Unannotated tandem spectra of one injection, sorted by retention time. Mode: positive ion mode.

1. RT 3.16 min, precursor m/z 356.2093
strong (>30%): 84.0170 86.0692 197.1109
medium (5-30%): 87.0722 129.0433 132.0794 141.0440 198.1151
weak (<5%): 152.0864

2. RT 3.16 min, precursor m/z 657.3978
strong (>30%): 263.1262 360.1837
medium (5-30%): 171.1301 197.1112 199.1270 264.1294 361.1867
weak (<5%): 459.2554

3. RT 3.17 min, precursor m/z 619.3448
strong (>30%): 120.0571 189.0692 233.1501 261.1469 318.1711 540.0042
medium (5-30%): 70.0359 86.0327 86.0689 129.0795 136.0539 143.0963 171.0569 183.1311 188.0865 190.0723 226.1401 229.1396 233.1140 234.1536 262.1498 263.1258 319.1746 326.1970 331.9446 336.1466 393.9643 403.2638 404.2679 413.9710 415.9659 431.2589 455.9826 475.9893 477.9858 558.0143

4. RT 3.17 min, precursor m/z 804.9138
strong (>30%): 263.1263 804.9137
medium (5-30%): 70.0356 120.0568 129.0795 166.0665 169.1147 183.1310 197.1109 209.0755 217.1168 226.1403 229.1399 240.1200 244.1143 245.1142 258.1318 264.1291 279.1226 280.1249 311.1599 326.1618 329.1720 341.1735 351.1947 379.1910 389.1788 478.2593 491.2428 588.3030 592.2960 633.3105 673.8469 714.3851 802.4313 802.9456

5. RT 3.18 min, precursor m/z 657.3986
strong (>30%): 263.1266 360.1841
medium (5-30%): 171.1302 197.1116 199.1273 264.1297 361.1870

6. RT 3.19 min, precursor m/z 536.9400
strong (>30%): 169.1142 211.1283 215.1231 263.1262
medium (5-30%): 70.0359 84.0535 86.0695 120.0571 129.0795 136.0538 166.0663 181.0794 183.1311 197.1113 209.0748 216.1264 217.1182 226.1399 229.1396 240.1198 245.1142 258.1319 264.1295 310.2018 324.2185 326.1615 371.1680 389.1797 511.2600
weak (<5%): 115.0627 181.1156 195.0956 212.1310 261.1104 371.1986 486.2360

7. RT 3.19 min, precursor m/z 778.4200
strong (>30%): 136.0536 181.0787 292.1180 421.1662 778.4188
medium (5-30%): 70.0355 86.0695 116.0469 120.0571 169.1140 183.1311 197.1118 211.1279 229.1392 244.1147 258.0948 263.1253 264.1222 275.0904 293.1199 310.2028 326.1982 341.1737 404.1393 422.1688 452.2820 568.3338 568.8344 573.3101 617.2928 633.3580 720.8871 721.3879 730.3805 769.4366 770.4400

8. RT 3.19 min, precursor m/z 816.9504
strong (>30%): 351.1946 379.1908 478.2622 816.9508
medium (5-30%): 175.0992 183.1315 244.1161 263.1267 266.1015 326.1976 341.1727 352.1974 360.1837 380.1931 450.2665 451.2686 479.2647 514.2640 530.3397 591.3507 645.3687 714.3853
weak (<5%): 70.0358 215.1239 226.1025 229.1397 327.1973 437.1993 464.7498 496.3093 521.7740 578.3156 608.3755 627.8525 628.3496 714.8859

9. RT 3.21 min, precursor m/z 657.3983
strong (>30%): 263.1264 360.1838
medium (5-30%): 171.1302 197.1113 199.1272 264.1297 361.1870

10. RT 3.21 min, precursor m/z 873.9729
strong (>30%): 351.1949 379.1912 478.2628 873.9728
medium (5-30%): 183.1314 266.1010 352.1979 380.1951 450.2669 479.2661 591.3505 644.3846
weak (<5%): 70.0360 263.1263 289.1505 327.1935 341.1739 417.2519 451.2695 521.7731 522.2749 578.7971 579.2972 592.3525 635.3400 635.8401 684.8737 685.3739 759.4142 807.9474 865.4620 865.9630 866.4641

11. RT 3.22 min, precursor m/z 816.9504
strong (>30%): 351.1947 379.1907 478.2628 816.9503
medium (5-30%): 175.1002 183.1313 266.1011 352.1977 380.1934 450.2664 451.2700 479.2658 530.3395 591.3500
weak (<5%): 263.1266 303.2034 326.1986 464.7500 465.2495 514.2644 521.7740 578.3157 592.3522 627.8503 628.3507 645.3691

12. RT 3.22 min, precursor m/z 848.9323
strong (>30%): 341.1732
medium (5-30%): 244.1152 263.1259 342.1760 474.2060 488.2464 684.3479 685.3526 825.9191 826.4211
weak (<5%): 120.0569 245.1159

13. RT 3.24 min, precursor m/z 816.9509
strong (>30%): 351.1942 379.1906 478.2619 816.9496
medium (5-30%): 175.0999 183.1308 263.1263 266.1006 352.1975 360.1840 380.1941 450.2664 451.2700 464.7493 479.2650 530.3388 591.3496
weak (<5%): 303.2033 326.1981 361.1870 514.2626 521.7737 578.3182 627.8538 628.3513 645.3688

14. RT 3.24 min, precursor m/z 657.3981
strong (>30%): 263.1262 360.1835
medium (5-30%): 171.1301 197.1112 199.1271 264.1295 361.1866
weak (<5%): 459.2556

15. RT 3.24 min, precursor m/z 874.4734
strong (>30%): 351.1949 379.1906 478.2621 874.4713
medium (5-30%): 70.0357 86.0694 183.1305 229.1393 244.1147 263.1261 266.1003 326.1617 326.1966 341.1726 352.1973 360.1833 380.1925 426.1728 450.2666 479.2655 525.2448 591.3497 644.3816 871.4858 872.4567
weak (<5%): 120.0570 211.1290 226.1037 230.0983 264.1275 451.2720 521.7746 578.7947 638.3269 865.4625 865.9612

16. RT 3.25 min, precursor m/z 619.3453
strong (>30%): 120.0573 189.0692 233.1500 261.1465 318.1709 477.9847 540.0039 558.0150
medium (5-30%): 70.0358 86.0322 86.0692 129.0795 136.0538 143.0963 171.0572 183.1314 188.0847 211.1279 226.1390 229.1396 234.1532 262.1500 263.1267 289.9323 319.1748 326.1979 331.9439 351.9515 393.9633 403.2634 413.9704 415.9653 455.9835 457.9792 475.9898 541.0061

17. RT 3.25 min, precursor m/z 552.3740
strong (>30%): 70.0358 183.1308 211.1278 342.2298 439.2859
medium (5-30%): 86.0692 98.0338 110.0467 120.0572 126.0317 129.0798 136.0536 142.1013 155.0608 166.0664 169.1139 184.1340 195.0951 197.1103 199.1632 212.1308 217.1172 226.1405 227.1584 229.1397 230.0985 245.1142 245.1717 263.1258 308.1855 326.1967 337.2133 343.2329 355.2041 440.2889 552.3719

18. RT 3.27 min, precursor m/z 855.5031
strong (>30%): 360.1839 397.2383 496.3099
medium (5-30%): 197.1114 263.1264 296.1862 298.1654 361.1868 369.2424 398.2414 459.2558 468.3144 478.2990 497.3129 855.5023
weak (<5%): 395.2584

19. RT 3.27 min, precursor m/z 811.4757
strong (>30%): 360.1841
medium (5-30%): 155.0614 169.1145 226.1399 254.1370 263.1266 325.2143 353.2103 361.1870 424.2866 452.2821 811.4749
weak (<5%): 197.1113 308.1867 354.2133 453.2856 459.2557

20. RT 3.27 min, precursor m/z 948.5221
strong (>30%): 285.1444 329.1732 596.3043 726.4174 948.5211
medium (5-30%): 172.0528 240.1209 258.1326 263.1258 301.1766 311.1615 360.1835 370.2372 397.2395 398.2345 414.2649 424.2502 432.2188 442.2619 483.2169 499.2847 568.3085 578.2928 595.3192 597.3071 613.3309 614.3314 620.3398 681.3957 691.3801 698.4216 708.4062 709.3928 710.3958 727.4200 873.4885

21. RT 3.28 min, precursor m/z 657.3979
strong (>30%): 263.1263 360.1838
medium (5-30%): 70.0359 116.0466 169.1143 171.1303 197.1111 199.1273 217.1174 226.1398 227.0875 264.1290 361.1867
weak (<5%): 195.0958

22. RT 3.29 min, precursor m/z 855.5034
strong (>30%): 360.1837 397.2382 496.3097
medium (5-30%): 197.1115 263.1263 296.1861 298.1654 361.1869 369.2425 398.2413 459.2559 468.3139 478.2986 497.3129 855.5022
weak (<5%): 199.0910 395.2587

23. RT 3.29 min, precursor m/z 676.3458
strong (>30%): 189.0694 263.1262 375.1954 460.2878 488.2835
medium (5-30%): 70.0357 104.0274 120.0570 166.0668 177.0835 181.0787 201.0886 205.0805 209.0758 213.1074 217.1180 226.1398 228.1194 229.0853 245.1145 245.1508 264.1296 273.1476 302.1596 318.1714 326.1617 347.1989 376.1615 376.1973 386.2376 389.2113 443.2608 461.2905 489.2866 676.3495
weak (<5%): 86.0692

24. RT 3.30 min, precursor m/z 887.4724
strong (>30%): 337.2147 365.2106 480.2783 887.4719
medium (5-30%): 155.0611 183.1309 211.1281 233.1139 252.1209 261.1107 338.2179 366.2138 481.2812 627.3506 744.4114 772.4062 773.4091
weak (<5%): 120.0572 136.0540 217.1176 240.1566 245.1146 268.1534 326.1982 383.2218 390.1749 408.1855 482.2833 484.2887 505.2410 512.2846 528.2802 562.2650 628.3528 724.4045 745.4145

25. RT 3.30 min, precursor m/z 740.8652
strong (>30%): 263.1262
medium (5-30%): 70.0357 166.0668 167.0630 185.0743 217.1178 226.1399 233.0809 245.1145 261.0772 264.1295 351.1940 610.8200 611.3217 633.3404 714.3848 715.3869
weak (<5%): 209.0758 326.1617 374.1635 389.2119 588.3025

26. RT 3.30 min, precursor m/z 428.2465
strong (>30%): 70.0357 169.1139 197.1109 199.0910 263.1261 296.1857 298.1651 397.2383
medium (5-30%): 72.0516 120.0567 171.0936 171.1301 181.0787 198.1138 199.1266 236.1249 264.1294 279.1594 280.1538 297.1871 299.1680 360.1830 361.1866 367.2610 369.2415 370.2439 379.2254 395.2586 398.2418
weak (<5%): 126.0310 170.1182 200.0941 281.1559 396.2595

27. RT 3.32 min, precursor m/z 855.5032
strong (>30%): 360.1838 397.2383 496.3098
medium (5-30%): 197.1115 263.1265 296.1860 298.1656 361.1867 369.2424 398.2413 459.2556 468.3143 478.2991 497.3130 855.5020
weak (<5%): 199.0912 395.2589

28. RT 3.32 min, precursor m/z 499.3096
strong (>30%): 70.0359 86.0691 183.1312 231.1552 239.1359 265.1535 313.6823 314.1836 327.6797 328.1815
medium (5-30%): 72.0518 118.0627 120.0569 155.0613 184.1348 197.1105 211.1281 217.1177 232.1587 240.1424 254.1402 256.1636 274.1434 279.1505 296.1608 302.1397 313.1880 314.6861 328.6835 370.2257 370.7279 384.2246 393.2190 410.2462 413.2260

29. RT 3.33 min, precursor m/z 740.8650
strong (>30%): 263.1261
medium (5-30%): 70.0359 166.0667 167.0623 185.0738 217.1177 226.1402 233.0807 245.1144 261.0768 264.1292 326.1623 351.1942 379.1904 478.2623 610.8205 611.3203 714.3847 715.3848
weak (<5%): 209.0757 229.1399 389.2123 588.3017 633.3400

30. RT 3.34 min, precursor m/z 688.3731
strong (>30%): 169.1142 338.1258 409.2018 437.1977
medium (5-30%): 70.0359 116.0465 155.0608 170.1172 197.1111 310.2020 339.1285 367.2264 410.2056 410.2415 438.2011 550.2850 551.2882 568.3326 568.8344 573.3132 574.3176 607.3085 683.4009
weak (<5%): 241.0672 302.1395 310.1293 385.2140 470.2695 569.3346

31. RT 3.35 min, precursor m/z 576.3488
strong (>30%): 86.0691 183.1308 231.1553 390.7224 404.7202 405.2216 461.2648
medium (5-30%): 70.0360 127.0634 155.0610 211.1278 229.1391 232.1579 263.1257 313.6820 324.2174 331.1835 342.1937 342.6954 356.1918 356.6940 391.2240 391.7247 405.7234 410.2448 441.3016 447.2660 447.7683 448.2688 461.7649 462.2690 467.2700 503.8097 517.8065 518.3091 574.3558

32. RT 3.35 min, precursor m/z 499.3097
strong (>30%): 70.0359 86.0692 183.1305 231.1553 239.1357 265.1534 313.6818 314.1841 327.6795 328.1816
medium (5-30%): 72.0519 87.0727 115.0627 118.0625 120.0568 127.0640 155.0606 166.0667 184.1339 192.1153 211.1282 217.1176 229.1393 232.1580 240.1425 254.1420 256.1637 274.1420 279.1510 296.1604 302.1389 313.1877 328.6823 370.2241 409.2596 410.2483

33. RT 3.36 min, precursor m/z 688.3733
strong (>30%): 169.1142 338.1256 409.2016 437.1977
medium (5-30%): 70.0359 116.0464 155.0609 170.1174 197.1112 302.1394 310.2026 339.1289 367.2261 410.2053 410.2425 438.2010 550.2853 568.3329 568.8350 573.3130 574.3174 607.3076 683.3984
weak (<5%): 241.0677 385.2140 470.2695 551.2878

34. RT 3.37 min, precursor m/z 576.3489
strong (>30%): 86.0691 183.1310 231.1555 390.7229 404.7197 405.2213 447.2656 461.2645
medium (5-30%): 70.0358 115.0628 120.0574 155.0613 211.1278 229.1399 232.1594 263.1265 313.6833 317.1852 324.2177 331.1829 342.1941 342.6953 356.1927 356.6934 360.1840 391.2242 391.7264 405.7240 410.2459 441.3027 447.7680 461.7646 467.2687 517.8090 518.3103 574.3560

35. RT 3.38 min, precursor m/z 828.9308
strong (>30%): 341.1728
medium (5-30%): 115.0626 226.1034 244.1152 323.1613 342.1759 395.2220 406.2021 434.1982 435.2010 436.2502 488.2473 526.2672 531.2545 616.3450 644.3406 645.3438 673.3385 674.3422
weak (<5%): 209.0758 245.1165

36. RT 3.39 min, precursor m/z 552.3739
strong (>30%): 183.1311 211.1279 229.1397
medium (5-30%): 70.0358 86.0691 184.1343 212.1313 230.1426 324.2182 552.3737
weak (<5%): 306.2071 342.2293

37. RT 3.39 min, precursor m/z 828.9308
strong (>30%): 341.1730
medium (5-30%): 226.1036 244.1151 323.1616 342.1756 395.2224 406.2021 434.1982 435.2009 436.2504 488.2465 526.2671 531.2542 616.3446 644.3411 645.3434 673.3391 674.3417
weak (<5%): 115.0623 245.1167

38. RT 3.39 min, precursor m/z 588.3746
strong (>30%): 183.1309 211.1279 217.1178 245.1144 358.2040
medium (5-30%): 70.0357 86.0691 120.0571 184.1345 199.1632 212.1307 218.1212 227.1605 231.1550 246.1175 324.2179 359.2068 441.3016 443.2961 471.2918 472.2947 588.3743
weak (<5%): 263.1255 325.2212 340.1936 442.3050 444.2983 473.2736

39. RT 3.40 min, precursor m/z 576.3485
strong (>30%): 70.0358 86.0694 183.1314 229.1394 231.1556 390.7232 404.7200 405.2215
medium (5-30%): 115.0619 120.0569 127.0636 129.0793 155.0615 169.1141 189.0689 197.1094 211.1283 217.1182 222.0973 232.1587 245.1146 263.1262 331.1834 342.1935 342.6959 356.1913 360.1843 391.2247 391.7227 405.7238 410.2440 447.2656 447.7686 461.2638 461.7658 517.8071

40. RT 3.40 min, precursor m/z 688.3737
strong (>30%): 169.1144 183.1310 197.1115 229.1396 338.1256 409.2013 437.1975
medium (5-30%): 70.0360 86.0690 116.0464 120.0577 136.0532 143.0959 155.0611 170.1178 171.0574 211.1275 217.1189 226.1043 230.1426 244.1155 245.1146 263.1263 312.1822 318.1346 339.1276 360.1830 361.1803 410.2046 438.2009 550.2892 568.3309 573.3151 574.3192 599.8621 600.3600

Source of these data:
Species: Staphylococcus sp.
MS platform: impact HD
Study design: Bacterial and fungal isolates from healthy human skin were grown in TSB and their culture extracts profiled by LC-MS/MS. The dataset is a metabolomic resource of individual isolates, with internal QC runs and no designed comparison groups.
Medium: TSB
Setting: human skin isolate
Extract: SPE HLB, 100% MeOH elution
Material: culture extract of skin isolate
Dataset: Human Skin Microbiome Isolates
